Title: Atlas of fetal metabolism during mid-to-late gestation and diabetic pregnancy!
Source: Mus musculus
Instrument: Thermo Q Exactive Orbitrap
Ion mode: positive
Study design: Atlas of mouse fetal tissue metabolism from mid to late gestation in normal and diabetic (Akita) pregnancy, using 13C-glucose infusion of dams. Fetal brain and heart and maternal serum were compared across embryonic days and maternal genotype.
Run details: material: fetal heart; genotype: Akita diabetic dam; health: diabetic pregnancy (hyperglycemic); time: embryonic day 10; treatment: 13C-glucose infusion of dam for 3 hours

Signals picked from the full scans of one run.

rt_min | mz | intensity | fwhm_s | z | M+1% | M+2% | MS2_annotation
1.94 | 174.1487 | 7.9e6 | 14 | 1 | 7 | - |
1.94 | 285.2895 | 4.9e6 | 23 | 1 | 22 | - |
1.94 | 221.1695 | 4.3e6 | 31 | 2 | 23 | - |
1.94 | 256.1749 | 4.2e6 | 8 | - | - | - |
1.94 | 156.1382 | 2.7e6 | 14 | - | - | - |
1.94 | 239.1484 | 2.6e6 | 8 | - | - | - |
1.94 | 215.1750 | 1.8e6 | 11 | - | - | - |
1.94 | 285.1326 | 1.7e6 | 17 | - | - | - |
1.94 | 193.1565 | 1.4e6 | 11 | - | - | - |
1.94 | 218.1384 | 1.2e6 | 11 | - | - | - |
1.94 | 310.2219 | 1.1e6 | 25 | - | - | - |
1.94 | 183.1015 | 9.2e5 | 17 | - | - | - |
1.94 | 204.1227 | 8.7e5 | 40 | - | - | - | C9H18NO4+
1.94 | 111.1171 | 8.1e5 | 17 | - | - | - |
1.94 | 121.1013 | 5.9e5 | 16 | - | - | - |
1.94 | 216.1593 | 5.7e5 | 39 | - | - | - |
1.94 | 143.1065 | 5.4e5 | 30 | - | - | - |
1.94 | 139.1116 | 5.3e5 | 30 | - | - | - |
1.94 | 194.1171 | 4.5e5 | 14 | - | - | - |
1.99 | 301.1275 | 3.2e6 | 20 | - | - | - |
1.99 | 217.1715 | 1.9e6 | 26 | - | - | - |
1.99 | 247.1661 | 1.2e6 | 11 | - | - | - |
1.99 | 142.1225 | 5.3e5 | 47 | - | - | - |
1.99 | 479.4005 | 4.6e5 | 11 | - | - | - |
1.99 | 140.1068 | 4.5e5 | 17 | - | - | - |
1.99 | 280.3108 | 4.4e5 | 38 | - | - | - |
2.03 | 200.1450 | 2.3e7 | 26 | 1 | 11 | 4 |
2.03 | 199.1486 | 5.5e6 | 26 | 1 | 8 | 46 |
2.03 | 187.1440 | 3.9e6 | 23 | - | - | - |
2.03 | 188.1281 | 2.9e6 | 66 | - | - | - |
2.03 | 170.1174 | 2.4e6 | 60 | - | - | - |
2.03 | 171.1126 | 1.7e6 | 296 | - | - | - | C8H15N2O2+
2.03 | 213.1129 | 9.0e5 | 20 | - | - | - |
2.03 | 206.1385 | 6.8e5 | 32 | - | - | - |
2.08 | 114.0915 | 4.9e6 | 23 | 1 | 7 | - |
2.08 | 190.1072 | 4.1e5 | 82 | - | - | - |
2.13 | 151.0964 | 7.6e5 | 45 | - | - | - |
2.13 | 162.1124 | 5.0e5 | 33 | - | - | - |
2.18 | 198.0524 | 1.5e7 | 24 | 1 | 5 | 1 |
2.18 | 181.0259 | 9.4e6 | 21 | 1 | 5 | - |
2.18 | 173.1284 | 5.9e5 | 30 | - | - | - |
2.18 | 168.1229 | 5.1e5 | 36 | - | - | - |
2.23 | 222.0523 | 9.1e5 | 30 | - | - | - |
2.23 | 156.1018 | 7.4e5 | 61 | 1 | 10 | - |
2.28 | 208.1541 | 2.0e6 | 48 | 1 | 8 | - | C9H22NO4+
2.28 | 272.2943 | 4.5e5 | 42 | - | - | - |
2.33 | 246.1697 | 1.6e6 | 61 | 1 | 13 | - |
2.33 | 120.0558 | 1.3e6 | 21 | 1 | 8 | - |
2.33 | 218.1749 | 4.6e5 | 50 | - | - | - |
2.38 | 223.1173 | 1.8e6 | 45 | 1 | 9 | - | C9H19O6+
2.38 | 240.1438 | 1.3e6 | 48 | 1 | 9 | - |
2.53 | 123.0554 | 2.2e6 | 28 | 1 | 6 | - | C6H6N2O [M+H]+
2.58 | 130.0863 | 8.4e5 | 43 | 1 | 8 | - | C6H12NO2+
2.58 | 153.0657 | 5.5e5 | 40 | 1 | 8 | - |
2.64 | 202.1799 | 1.0e7 | 40 | 1 | 12 | 1 |
2.69 | 244.2632 | 2.8e6 | 46 | 1 | 16 | - | C15H34NO+
2.89 | 232.1541 | 2.2e6 | 60 | - | - | - | C11H22NO4+
2.99 | 140.0341 | 5.5e5 | 38 | 1 | 6 | - |
2.99 | 162.1487 | 4.7e5 | 34 | 1 | 10 | - |
3.05 | 174.1124 | 5.4e5 | 72 | 1 | 11 | - |
3.20 | 234.0767 | 8.2e5 | 165 | - | - | - |
3.31 | 134.0270 | 6.8e5 | 51 | - | - | - |
3.36 | 268.1036 | 3.3e6 | 51 | 1 | 15 | 7 | C10H14N5O4+
3.36 | 242.0996 | 9.3e5 | 66 | - | - | - |
3.36 | 200.0917 | 8.9e5 | 69 | - | - | - |
3.52 | 220.1177 | 1.2e7 | 69 | 1 | 10 | 1 | pantothenic acid, C9H17NO5 [M+H]+
3.63 | 132.0656 | 4.6e5 | 57 | 1 | 7 | - | C5H10NO3+
3.68 | 136.0617 | 7.9e6 | 34 | 1 | 9 | 1 | C5H6N5+
3.73 | 200.1643 | 5.1e5 | 16 | 1 | 12 | - |
3.78 | 218.1385 | 2.4e6 | 60 | 1 | 16 | 3 |
3.78 | 258.1696 | 1.6e6 | 19 | 1 | 14 | - | C13H24NO4+
3.78 | 210.1335 | 8.3e5 | 40 | 1 | 8 | - |
3.84 | 114.0664 | 2.0e6 | 37 | 1 | 4 | - |
3.84 | 271.2739 | 9.4e5 | 34 | 1 | 17 | - |
3.99 | 166.0861 | 1.8e7 | 25 | - | - | - | C9H12NO2+
3.99 | 167.0909 | 8.5e6 | 34 | 1 | 5 | 1 |
3.99 | 184.1178 | 4.2e6 | 37 | 1 | 6 | 1 | C6H18NO5+
3.99 | 120.0809 | 2.2e6 | 25 | 1 | 8 | - | C8H10N+
3.99 | 332.1697 | 8.4e5 | 21 | 1 | 14 | - |
3.99 | 158.1175 | 5.2e5 | 46 | 1 | 11 | - |
4.14 | 189.0732 | 2.9e6 | 34 | 1 | 6 | 1 |
4.14 | 119.0704 | 6.0e5 | 31 | 1 | 5 | - |
4.19 | 137.0807 | 6.9e6 | 31 | 1 | 5 | 1 | C5H13O4+
4.19 | 154.1072 | 2.1e6 | 31 | 1 | 5 | - |
4.24 | 88.0761 | 1.9e6 | 9 | 1 | 6 | - |
4.30 | 144.1018 | 1.4e6 | 19 | 1 | 8 | - |
4.30 | 362.0852 | 9.8e5 | 56 | 1 | 15 | 8 |
4.35 | 88.0762 | 2.7e6 | 13 | 1 | 4 | - |
4.35 | 298.1853 | 1.1e6 | 25 | 1 | 12 | - |
4.46 | 209.0918 | 6.4e5 | 28 | 1 | 11 | - |
4.56 | 126.0775 | 4.3e5 | 28 | 1 | 7 | - |
4.61 | 133.1051 | 1.9e6 | 28 | 1 | 3 | - |
4.61 | 121.0721 | 1.8e6 | 25 | 1 | 10 | - |
4.66 | 132.1018 | 2.7e7 | 44 | 1 | 7 | 1 |
4.66 | 86.0969 | 9.8e5 | 44 | 1 | 5 | - | C5H12N+
4.72 | 204.1228 | 1.7e7 | 41 | 1 | 14 | 19 | C9H18NO4+
4.72 | 133.0316 | 6.1e5 | 10 | - | - | - |
4.72 | 118.1005 | 5.3e5 | 13 | 1 | 5 | - |
4.82 | 112.0508 | 8.3e5 | 28 | 1 | 7 | - |
4.82 | 118.0719 | 6.2e5 | 22 | 1 | 5 | - |
4.82 | 118.0820 | 4.2e5 | 28 | - | - | - |
4.88 | 118.0864 | 5.5e7 | 35 | 1 | 6 | - |
4.88 | 150.0582 | 1.4e7 | 32 | 1 | 7 | 4 | Methionine, C5H11NO2S [M+H]+
4.88 | 133.0317 | 1.0e6 | 25 | 1 | 7 | 5 |
4.93 | 118.0908 | 4.3e5 | 35 | - | - | - |
4.98 | 248.1488 | 2.5e6 | 38 | 1 | 13 | 3 | CAR 4:0;O, C11H21NO5 [M+H]+
5.03 | 205.0969 | 1.5e6 | 34 | 1 | 12 | - | C11H13N2O2+
5.03 | 118.0727 | 4.9e5 | 38 | - | - | - |
5.03 | 118.1016 | 4.2e5 | 28 | - | - | - |
5.08 | 332.1462 | 4.1e6 | 22 | 1 | 12 | 2 |
5.08 | 188.0704 | 5.7e5 | 28 | - | - | - |
5.13 | 350.1026 | 3.6e6 | 19 | 1 | 11 | 4 |
5.13 | 139.0501 | 8.9e5 | 37 | - | - | - |
5.13 | 405.1415 | 8.5e5 | 22 | 1 | 17 | - |
5.19 | 423.0783 | 3.0e6 | 40 | 1 | 11 | 3 |
5.24 | 201.0520 | 2.2e7 | 34 | 1 | 5 | 1 |
5.24 | 401.0965 | 4.9e6 | 25 | 1 | 12 | 3 | C10H27O12P2+
5.24 | 304.1150 | 2.1e6 | 34 | 1 | 10 | 2 |
5.24 | 223.0338 | 1.7e6 | 50 | 1 | 6 | - |
5.24 | 218.0785 | 1.3e6 | 34 | 1 | 5 | - |
5.24 | 434.1212 | 8.3e5 | 50 | 1 | 14 | - |
5.24 | 138.0548 | 8.2e5 | 34 | 1 | 8 | 8 | C7H8NO2+
5.24 | 371.1570 | 4.7e5 | 40 | 1 | 14 | - |
5.29 | 134.1175 | 7.9e6 | 31 | 1 | 7 | - | Diisopropanolamine, C6H15NO2 [M+H]+
5.29 | 119.0900 | 7.5e5 | 15 | - | - | - |
5.39 | 72.0814 | 7.2e5 | 12 | - | - | - |
5.44 | 378.1322 | 1.0e6 | 47 | 1 | 17 | 4 |
5.44 | 148.0967 | 8.3e5 | 31 | 1 | 7 | - |
5.49 | 318.1306 | 1.2e7 | 22 | 1 | 11 | 2 |
5.49 | 329.1734 | 8.0e5 | 22 | 1 | 13 | 5 |
5.49 | 194.0844 | 5.7e5 | 251 | 1 | 10 | 4 |
5.60 | 130.0862 | 8.3e5 | 28 | 1 | 8 | - | C6H12NO2+
5.65 | 152.0565 | 5.4e5 | 28 | 1 | 12 | - |
5.71 | 116.0708 | 4.9e7 | 10 | 1 | 6 | 2 |
5.71 | 316.1149 | 2.5e6 | 13 | 1 | 11 | - |
5.76 | 116.1036 | 5.2e5 | 19 | - | - | - |
5.81 | 116.0382 | 7.0e5 | 19 | - | - | - |
5.86 | 116.0669 | 1.2e6 | 28 | 1 | 5 | - |
5.86 | 117.0678 | 4.3e5 | 9 | - | - | - |
5.91 | 116.0707 | 1.3e8 | 22 | 1 | 6 | 1 |
5.91 | 327.1577 | 2.7e6 | 38 | 1 | 14 | 4 |
5.91 | 170.0922 | 1.0e6 | 41 | 1 | 7 | - | C7H12N3O2+
5.91 | 482.1541 | 4.1e5 | 16 | 1 | 15 | - |
5.97 | 231.1335 | 1.8e6 | 25 | 1 | 12 | 2 | C10H19N2O4+
5.97 | 116.0748 | 9.0e5 | 28 | - | - | - |
5.97 | 116.0756 | 8.5e5 | 19 | - | - | - |
5.97 | 116.0557 | 8.0e5 | 19 | 1 | 6 | - |
5.97 | 117.0679 | 4.7e5 | 22 | - | - | - |
5.97 | 116.0768 | 4.6e5 | 16 | - | - | - |
6.02 | 116.0707 | 1.3e8 | 19 | 1 | 7 | 1 |
6.07 | 162.1122 | 2.7e7 | 9 | - | - | - | C7H16NO3+
6.07 | 160.1330 | 7.4e6 | 9 | - | - | - |
6.12 | 146.1173 | 1.5e6 | 13 | - | - | - | C7H16NO2+
6.12 | 234.0766 | 1.0e6 | 42 | 1 | 7 | 4 |
6.18 | 182.0810 | 3.7e6 | 39 | - | - | - | Tyrosine, C9H11NO3 [M+H]+
6.23 | 122.0812 | 6.0e6 | 26 | 1 | 4 | - |
6.23 | 162.0907 | 5.1e5 | 19 | 1 | 8 | - |
6.23 | 133.0607 | 4.9e5 | 22 | - | - | - |
6.28 | 162.1122 | 7.3e7 | 23 | 1 | 8 | 1 | C7H16NO3+
6.28 | 160.1331 | 1.9e7 | 23 | 1 | 9 | 3 |
6.28 | 333.1683 | 1.2e6 | 23 | 1 | 12 | 4 |
6.34 | 146.1174 | 2.5e6 | 20 | 1 | 8 | - | C7H16NO2+
6.34 | 117.0742 | 1.2e6 | 13 | - | - | - |
6.34 | 162.1053 | 5.4e5 | 26 | - | - | - |
6.34 | 162.1065 | 4.8e5 | 26 | - | - | - |
6.39 | 260.0736 | 6.5e5 | 23 | 1 | 9 | - | C8H15NNaO7+
6.39 | 162.0876 | 5.3e5 | 13 | 1 | 8 | - |
6.45 | 175.1076 | 2.9e6 | 20 | 1 | 8 | - |
6.45 | 166.0530 | 1.7e6 | 20 | 1 | 5 | 4 | Methionine sulfoxide, C5H11NO3S [M+H]+
6.45 | 104.0709 | 1.6e6 | 35 | 1 | 5 | - |
6.45 | 156.0767 | 4.9e5 | 35 | 1 | 8 | - | histidine, C6H9N3O2 [M+H]+
6.50 | 220.0813 | 2.7e6 | 16 | 1 | 8 | - |
6.50 | 238.0918 | 1.2e6 | 13 | 1 | 7 | 2 |
6.50 | 284.1335 | 7.4e5 | 32 | 1 | 10 | - | C10H22NO8+
6.50 | 364.1166 | 4.8e5 | 16 | 1 | 15 | - |
6.50 | 239.1386 | 4.7e5 | 84 | - | - | - |
6.55 | 280.2630 | 6.0e5 | 45 | 1 | 19 | - |
6.66 | 199.0365 | 2.3e6 | 19 | 1 | 6 | - | C5H12O6P+
6.66 | 247.0575 | 2.1e6 | 16 | 1 | 7 | 1 |
6.66 | 183.0863 | 1.3e6 | 26 | 1 | 15 | 7 | C6H14O6 [M+H]+
6.71 | 168.0767 | 1.9e6 | 19 | 1 | 8 | - |
6.71 | 413.0967 | 6.5e5 | 19 | 1 | 12 | - |
6.99 | 158.1539 | 2.1e6 | 20 | 1 | 10 | - |
6.99 | 102.0553 | 5.8e5 | 13 | - | - | - |
7.05 | 713.0660 | 1.5e7 | 29 | 1 | 10 | 80 |
7.05 | 711.0690 | 1.3e7 | 29 | 1 | 10 | - |
7.05 | 120.0657 | 9.6e6 | 23 | - | - | - | C4H10NO3+
7.05 | 717.0599 | 7.0e6 | 29 | 1 | 7 | 44 |
7.05 | 709.0720 | 6.6e6 | 29 | 1 | 9 | - |
7.05 | 707.0750 | 1.6e6 | 29 | 1 | 7 | - |
7.05 | 338.0497 | 1.4e6 | 29 | - | - | - |
7.05 | 340.0468 | 1.1e6 | 29 | - | - | - |
7.05 | 721.0540 | 9.6e5 | 29 | 1 | 6 | 25 |
7.05 | 79.2290 | 8.7e5 | 29 | - | - | - |
7.05 | 499.0562 | 8.0e5 | 29 | 1 | 6 | 76 |
7.05 | 444.0563 | 7.9e5 | 26 | 1 | 18 | 107 |
7.05 | 79.0071 | 7.4e5 | 26 | - | - | - |
7.05 | 336.0526 | 7.4e5 | 29 | - | - | - |
7.05 | 79.4509 | 7.0e5 | 26 | - | - | - |
7.05 | 448.0504 | 5.6e5 | 26 | - | - | - |
7.05 | 554.0564 | 5.2e5 | 26 | - | - | - |
7.05 | 285.0466 | 5.2e5 | 29 | - | - | - |
7.05 | 342.0438 | 4.9e5 | 29 | - | - | - |
7.05 | 177.0434 | 4.9e5 | 29 | - | - | - |
7.05 | 179.0404 | 4.9e5 | 29 | - | - | - |
7.05 | 605.0614 | 4.5e5 | 26 | 1 | 53 | 101 |
7.05 | 551.0610 | 4.3e5 | 23 | - | - | - |
7.09 | 497.0590 | 6.4e5 | 26 | - | - | - |
7.09 | 552.0596 | 6.2e5 | 26 | - | - | - |
7.09 | 553.0581 | 5.7e5 | 23 | - | - | - |
7.15 | 383.0860 | 3.1e6 | 16 | 1 | 10 | 2 |
7.15 | 179.0548 | 5.9e5 | 13 | - | - | - |
7.15 | 135.0665 | 5.1e5 | 26 | - | - | - |
7.20 | 198.0970 | 1.1e7 | 13 | - | - | - |
7.20 | 204.1172 | 7.4e6 | 13 | - | - | - |
7.20 | 199.1003 | 3.1e6 | 16 | - | - | - |
7.20 | 200.1038 | 2.2e6 | 10 | - | - | - |
7.20 | 201.1071 | 1.8e6 | 10 | 1 | 23 | - |
7.20 | 180.0865 | 1.7e6 | 16 | - | - | - |
7.20 | 106.0865 | 1.1e6 | 19 | 1 | 4 | - | C4H11NO2 [M+H]+
7.20 | 186.1065 | 1.1e6 | 13 | - | - | - |
7.20 | 203.1138 | 7.6e5 | 10 | - | - | - |
7.20 | 148.0036 | 6.9e5 | 19 | - | - | - |
7.20 | 181.0898 | 4.6e5 | 10 | - | - | - |
7.26 | 258.1095 | 9.9e7 | 19 | 1 | 9 | 1 | C8H21NO6P+
7.26 | 212.0948 | 3.2e7 | 105 | 1 | 8 | 5 | C7H18NO4S+
7.26 | 90.0554 | 1.4e7 | 22 | 1 | 10 | 6 |
7.26 | 132.0662 | 1.0e7 | 12 | 1 | 5 | - |
7.26 | 93.0654 | 3.9e6 | 19 | - | - | - |
7.26 | 230.0954 | 2.2e6 | 22 | 1 | 12 | 5 | Ergothioneine, C9H15N3O2S [M+H]+
7.26 | 170.0574 | 9.4e5 | 12 | - | - | - |
7.26 | 309.1285 | 7.7e5 | 12 | 1 | 33 | - |
7.26 | 261.1197 | 4.7e5 | 16 | - | - | - |
7.26 | 315.1487 | 4.7e5 | 12 | - | - | - |
7.31 | 215.0692 | 1.9e6 | 16 | 1 | 12 | 6 |
7.31 | 132.0929 | 1.3e6 | 13 | 1 | 5 | - |
7.31 | 108.0116 | 9.5e5 | 9 | - | - | - |
7.31 | 116.0708 | 6.0e5 | 19 | - | - | - |
7.31 | 132.0808 | 5.3e5 | 28 | - | - | - |
7.31 | 465.0979 | 4.3e5 | 16 | - | - | - |
7.36 | 132.0766 | 1.2e8 | 25 | 1 | 0 | 1 |
7.36 | 126.0220 | 3.5e7 | 16 | 1 | 2 | 4 |
7.36 | 133.0799 | 5.5e6 | 25 | 1 | 11 | - |
7.36 | 251.0361 | 5.1e6 | 16 | 1 | 3 | 9 |
7.36 | 143.0484 | 3.1e6 | 16 | 1 | 3 | 5 |
7.36 | 133.0737 | 1.3e6 | 25 | 1 | 5 | - |
7.36 | 376.0504 | 6.6e5 | 16 | - | - | - |
7.36 | 218.0793 | 5.1e5 | 16 | - | - | - |
7.36 | 167.0483 | 4.1e5 | 19 | - | - | - |
7.41 | 132.0941 | 9.5e5 | 10 | 1 | 7 | - |
7.41 | 132.0611 | 8.5e5 | 13 | - | - | - |
7.41 | 132.0369 | 4.6e5 | 25 | - | - | - |
7.41 | 132.1177 | 4.5e5 | 25 | - | - | - |
7.46 | 348.0696 | 3.7e6 | 25 | 1 | 14 | 7 |
7.46 | 235.0412 | 7.4e5 | 22 | - | - | - |
7.46 | 147.0578 | 7.3e5 | 13 | - | - | - |
7.46 | 147.1234 | 4.7e5 | 22 | - | - | - |
7.46 | 132.1164 | 4.5e5 | 25 | - | - | - |
7.52 | 147.0762 | 9.5e7 | 22 | 1 | 11 | 8 | Glutamine, C5H10N2O3 [M+H]+
7.52 | 130.0499 | 1.2e7 | 22 | 1 | 12 | 13 |
7.52 | 110.0273 | 7.1e6 | 19 | 1 | 2 | 5 |
7.52 | 664.1152 | 1.7e6 | 19 | 1 | 27 | 12 |
7.52 | 332.5611 | 7.4e5 | 22 | 2 | 25 | - |
7.57 | 133.0607 | 4.7e6 | 22 | 1 | 5 | - |
7.57 | 148.0734 | 7.0e5 | 22 | 1 | 13 | 10 |
7.57 | 293.1449 | 4.7e5 | 16 | 1 | 17 | 19 |
7.57 | 358.1634 | 4.5e5 | 22 | - | - | - |
7.62 | 110.0715 | 8.0e5 | 44 | 1 | 6 | - |
7.67 | 156.0766 | 1.6e7 | 44 | 1 | 7 | - | C6H9N3O2 [M+H]+
7.67 | 146.0923 | 6.1e5 | 25 | - | - | - |
7.78 | 446.1860 | 4.6e6 | 22 | 1 | 17 | 4 | C16H32NO13+
7.78 | 308.0905 | 4.2e6 | 19 | 1 | 10 | 4 |
7.78 | 190.0707 | 4.2e5 | 19 | - | - | - |
7.83 | 104.0709 | 1.6e6 | 31 | 1 | 5 | - | C4H10NO2+
7.83 | 106.0502 | 1.3e6 | 9 | 1 | 12 | 5 |
7.83 | 118.0864 | 1.0e6 | 28 | - | - | - |
7.83 | 288.0743 | 9.5e5 | 19 | 1 | 27 | 18 |
7.83 | 294.0943 | 6.3e5 | 19 | - | - | - |
7.83 | 185.0705 | 4.4e5 | 9 | - | - | - |
7.83 | 491.1563 | 4.1e5 | 19 | 1 | 13 | - |
7.88 | 262.0502 | 3.0e6 | 25 | - | - | - |
7.88 | 184.1003 | 2.0e6 | 19 | 1 | 5 | - |
7.88 | 216.0629 | 8.5e5 | 19 | - | - | - |
7.88 | 399.1286 | 4.5e5 | 19 | - | - | - |
7.93 | 184.0731 | 2.4e8 | 22 | 1 | 6 | 1 | C5H15NO4P+
7.93 | 148.0603 | 2.0e7 | 22 | - | - | - | glutamic acid, C5H9NO4 [M+H]+
7.93 | 150.0671 | 6.2e6 | 22 | - | - | - |
7.93 | 149.0637 | 5.5e6 | 22 | - | - | - |
7.93 | 151.0704 | 1.7e6 | 22 | 1 | 2 | 6 |
7.93 | 106.0502 | 1.5e6 | 22 | 1 | 10 | 5 |
7.93 | 185.0706 | 8.1e5 | 16 | - | - | - |
7.93 | 152.0738 | 6.0e5 | 22 | 1 | 15 | - |
7.98 | 367.1388 | 2.7e7 | 15 | 1 | 11 | 2 | C10H29N2O8P2+
7.98 | 395.1605 | 2.6e6 | 22 | 1 | 16 | 4 |
7.98 | 184.0817 | 1.7e6 | 22 | - | - | - |
7.98 | 427.1055 | 1.2e6 | 19 | 1 | 14 | - |
7.98 | 184.0562 | 7.4e5 | 22 | - | - | - |
7.98 | 184.1070 | 7.2e5 | 19 | - | - | - |
7.98 | 184.0801 | 6.5e5 | 25 | - | - | - |
7.98 | 184.0621 | 6.4e5 | 22 | - | - | - |
7.98 | 184.0903 | 4.8e5 | 28 | - | - | - |
7.98 | 184.0866 | 4.3e5 | 19 | - | - | - |
8.04 | 184.0445 | 1.4e6 | 13 | 1 | 6 | - |
8.04 | 184.1024 | 1.3e6 | 19 | 1 | 7 | - |
8.04 | 76.0399 | 8.9e5 | 19 | 1 | 5 | 5 |
8.04 | 184.0060 | 7.2e5 | 25 | - | - | - |
8.04 | 144.0654 | 4.0e5 | 13 | - | - | - |
8.08 | 206.0551 | 1.0e6 | 31 | 1 | 6 | - |
8.14 | 162.0760 | 9.3e6 | 19 | 1 | 7 | 1 |
8.14 | 134.0447 | 2.6e6 | 10 | 1 | 16 | 25 |
8.20 | 399.1439 | 1.9e6 | 19 | 1 | 19 | 6 | S-adenosyl-L-methionine, C15H22N6O5S [M+H]+
8.20 | 176.1030 | 1.9e6 | 22 | 1 | 7 | - |
8.20 | 176.0553 | 1.1e6 | 19 | 1 | 9 | - |
8.20 | 135.0481 | 9.0e5 | 16 | - | - | - |
8.20 | 118.0613 | 5.7e5 | 22 | - | - | - |
8.25 | 134.0448 | 3.1e6 | 22 | - | - | - |
8.25 | 245.1129 | 5.4e5 | 19 | 1 | 22 | 11 |
8.25 | 234.0768 | 4.4e5 | 43 | 1 | 8 | - |
8.35 | 276.1187 | 1.5e6 | 16 | 1 | 14 | 7 | C10H18N3O6+
8.46 | 172.0716 | 4.1e5 | 20 | 1 | 6 | - |
8.52 | 212.0434 | 5.7e6 | 20 | 1 | 4 | 1 |
8.52 | 423.0782 | 5.0e5 | 14 | 1 | 9 | - |
8.52 | 423.1302 | 4.3e5 | 17 | - | - | - |
8.57 | 608.0880 | 6.2e5 | 17 | 1 | 32 | 28 |
8.63 | 353.0616 | 4.1e5 | 17 | - | - | - |
8.69 | 400.1445 | 6.6e5 | 20 | 1 | 15 | - | C14H26NO12+
8.69 | 353.1136 | 4.3e5 | 16 | - | - | - |
8.74 | 164.0082 | 4.1e5 | 20 | - | - | - |
8.79 | 142.0264 | 7.6e6 | 19 | 1 | 2 | 1 |
8.79 | 283.0451 | 1.4e6 | 16 | - | - | - | C4H17N2O8P2+
8.79 | 168.0291 | 5.2e5 | 52 | 1 | 8 | - | 2,6-Pyridinedicarboxylic acid, C7H5NO4 [M+H]+
8.95 | 184.0241 | 4.1e5 | 22 | 1 | 8 | - |
9.01 | 196.9610 | 1.3e6 | 23 | - | - | - |
9.01 | 98.9846 | 9.2e5 | 23 | - | - | - |
9.01 | 140.0107 | 5.4e5 | 23 | 1 | 2 | 7 |
9.17 | 416.8597 | 4.0e5 | 36 | 1 | 5 | 2 |
9.40 | 156.0767 | 7.8e5 | 74 | - | - | - | C6H9N3O2 [M+H]+
9.50 | 171.1127 | 8.3e5 | 360 | - | - | - | C8H15N2O2+
9.62 | 118.0865 | 8.0e5 | 163 | - | - | - |
9.67 | 177.0506 | 6.9e5 | 20 | - | - | - |
9.89 | 104.1073 | 8.5e5 | 10 | - | - | - |
10.23 | 613.1584 | 2.0e6 | 17 | 1 | 26 | 10 |
10.29 | 203.1502 | 2.8e6 | 20 | 1 | 9 | - | C8H19N4O2+
10.95 | 189.1597 | 6.9e5 | 20 | 1 | 9 | - | C9H21N2O2+
11.06 | 116.0708 | 9.0e5 | 14 | 1 | 6 | - |
11.18 | 133.0971 | 4.2e6 | 24 | 1 | 0 | 1 |
11.18 | 234.0768 | 4.4e5 | 113 | 1 | 7 | - |
11.64 | 161.1284 | 7.4e5 | 24 | 1 | 7 | - | N-Methyllysine, C7H16N2O2 [M+H]+
12.33 | 147.1127 | 2.4e7 | 24 | 1 | 7 | - |
12.33 | 358.2000 | 1.7e6 | 21 | 1 | 14 | 4 |
12.33 | 130.0863 | 1.4e6 | 24 | 1 | 8 | - | C6H12NO2+
12.33 | 169.0946 | 8.1e5 | 27 | - | - | - |
12.33 | 118.0865 | 7.9e5 | 201 | - | - | - | C5H12NO2+
12.90 | 175.1188 | 1.2e7 | 24 | 1 | 7 | - | Arginine, C6H14N4O2 [M+H]+
12.90 | 257.1527 | 4.5e5 | 34 | 1 | 9 | 5 |
13.48 | 189.1345 | 4.8e5 | 32 | 1 | 7 | - | Homoarginine, C7H16N4O2 [M+H]+
16.41 | 118.0864 | 6.2e5 | 13 | - | - | - |
17.14 | 118.0865 | 6.3e5 | 61 | - | - | - |
17.14 | 171.1127 | 5.1e5 | 37 | - | - | - | C8H15N2O2+
17.88 | 118.0864 | 6.6e5 | 327 | - | - | - |
17.93 | 234.0768 | 6.4e5 | 297 | 1 | 10 | - |
18.04 | 128.9481 | 4.8e5 | 13 | - | - | - |
18.09 | 128.9140 | 6.9e5 | 28 | - | - | - |
18.19 | 234.9175 | 4.0e7 | 43 | - | - | - |
18.19 | 622.3574 | 5.1e5 | 27 | - | - | - |
18.19 | 168.9534 | 5.0e5 | 43 | - | - | - |
18.19 | 147.9980 | 4.9e5 | 43 | - | - | - |
18.19 | 592.8018 | 4.7e5 | 33 | - | - | - |
18.24 | 168.9458 | 6.3e7 | 43 | 1 | 1 | 1 |
18.24 | 296.9177 | 2.8e7 | 39 | 1 | 4 | 2 |
18.24 | 274.9098 | 2.3e7 | 39 | 1 | 3 | 2 |
18.24 | 548.8644 | 1.0e7 | 33 | 1 | 8 | 4 |
18.24 | 212.9356 | 9.7e6 | 39 | 1 | 2 | 1 |
18.24 | 402.8818 | 9.5e6 | 36 | 1 | 6 | 2 |
18.24 | 464.8822 | 9.2e6 | 36 | 1 | 7 | 3 |
18.24 | 274.9356 | 9.1e6 | 43 | 1 | 4 | 2 |
18.24 | 716.8286 | 8.7e6 | 30 | 1 | 12 | 4 |
18.24 | 486.8640 | 7.7e6 | 33 | - | - | - |
18.24 | 610.8646 | 6.5e6 | 36 | 1 | 9 | - |
18.24 | 380.8741 | 5.6e6 | 36 | 1 | 4 | 2 |
18.24 | 442.9001 | 5.0e6 | 36 | 1 | 6 | 4 |
18.24 | 106.9718 | 4.7e6 | 43 | 1 | 1 | - |
18.24 | 654.8285 | 4.7e6 | 33 | 1 | 8 | 4 |
18.24 | 674.8376 | 3.5e6 | 27 | 1 | 10 | - |
18.24 | 778.8289 | 3.4e6 | 33 | - | - | - |
18.24 | 738.8106 | 2.8e6 | 30 | 1 | 10 | 5 |
18.24 | 508.8460 | 2.7e6 | 33 | 1 | 7 | - |
18.24 | 758.8198 | 2.5e6 | 27 | 1 | 13 | - |
18.24 | 822.7929 | 1.9e6 | 30 | 1 | 12 | 6 |
18.24 | 486.8380 | 1.7e6 | 33 | 1 | 5 | 3 |
18.24 | 747.8289 | 1.7e6 | 27 | 1 | 17 | - |
18.24 | 862.8113 | 1.7e6 | 30 | 1 | 12 | 4 |
18.24 | 614.8101 | 1.6e6 | 30 | 1 | 7 | 5 |
18.24 | 906.7752 | 1.5e6 | 30 | 1 | 16 | - |
18.24 | 698.7921 | 1.5e6 | 30 | 1 | 9 | - |
18.24 | 559.8553 | 1.3e6 | 30 | 1 | 12 | - |
18.24 | 926.7846 | 1.3e6 | 27 | 1 | 16 | - |
18.24 | 789.8200 | 1.3e6 | 27 | 1 | 15 | - |
18.24 | 128.9374 | 1.3e6 | 36 | - | - | - |
18.24 | 105.0426 | 1.1e6 | 30 | - | - | - |
